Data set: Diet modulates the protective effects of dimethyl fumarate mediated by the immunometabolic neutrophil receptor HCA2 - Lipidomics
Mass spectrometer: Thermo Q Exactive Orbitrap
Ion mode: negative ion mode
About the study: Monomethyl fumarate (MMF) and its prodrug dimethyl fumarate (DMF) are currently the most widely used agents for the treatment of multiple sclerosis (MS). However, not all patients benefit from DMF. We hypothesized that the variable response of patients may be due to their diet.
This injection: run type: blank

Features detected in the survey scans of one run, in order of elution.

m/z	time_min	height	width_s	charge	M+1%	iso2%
800.859	36.87	3.9e4	6	-	-	-
732.872	36.87	3.9e4	10	-	-	-
596.899	36.87	3.0e4	15	-	-	-
692.858	36.87	2.9e4	7	-	-	-
741.865	36.87	2.7e4	6	-	-	-
494.912	36.87	2.1e4	7	-	-	-
582.883	36.90	5.2e4	35	-	-	-
650.871	36.90	4.7e4	25	-	-	-
673.877	36.90	2.4e4	6	-	-	-
664.887	36.90	2.4e4	12	-	-	-
598.856	36.90	2.3e4	10	-	-	-
828.835	36.90	2.1e4	6	-	-	-
510.885	36.92	2.0e4	15	-	-	-
668.845	36.94	2.7e4	12	-	-	-
736.833	36.94	2.4e4	12	-	-	-
393.896	36.94	2.2e4	9	-	-	-
614.873	36.94	2.2e4	12	-	-	-
396.893	36.94	1.7e4	14	-	-	-
469.784	36.97	7.4e4	12	-	-	-
483.800	36.97	6.8e4	12	-	-	-
500.788	36.97	4.4e4	12	-	-	-
352.855	36.97	4.3e4	7	-	-	-
366.871	36.97	3.5e4	9	-	-	-
674.729	36.97	3.2e4	9	-	-	-
498.787	36.97	2.9e4	14	-	-	-
514.803	36.97	2.9e4	12	-	-	-
497.815	36.97	2.4e4	12	-	-	-
512.803	36.97	2.4e4	14	-	-	-
532.869	36.97	2.3e4	14	-	-	-
413.794	36.97	2.0e4	9	-	-	-
660.713	36.97	2.0e4	6	-	-	-
465.789	36.97	1.9e4	9	-	-	-
670.735	36.99	2.4e4	9	-	-	-
469.784	37.35	4.9e4	11	-	-	-
483.800	37.35	4.5e4	10	-	-	-
352.856	37.35	2.8e4	8	-	-	-
366.871	37.35	2.3e4	8	-	-	-
656.720	37.35	2.2e4	12	-	-	-
512.802	37.78	7.0e4	8	-	-	-
352.855	37.78	6.4e4	8	-	-	-
366.871	37.78	5.4e4	8	-	-	-
465.789	37.78	5.0e4	8	-	-	-
497.815	37.78	4.3e4	10	-	-	-
500.787	37.78	4.1e4	8	-	-	-
413.793	37.78	3.9e4	7	-	-	-
656.718	37.78	3.7e4	10	-	-	-
479.805	37.78	3.3e4	10	-	-	-
674.729	37.78	3.1e4	11	-	-	-
514.803	37.78	3.0e4	11	-	-	-
510.807	37.78	1.9e4	10	-	-	-
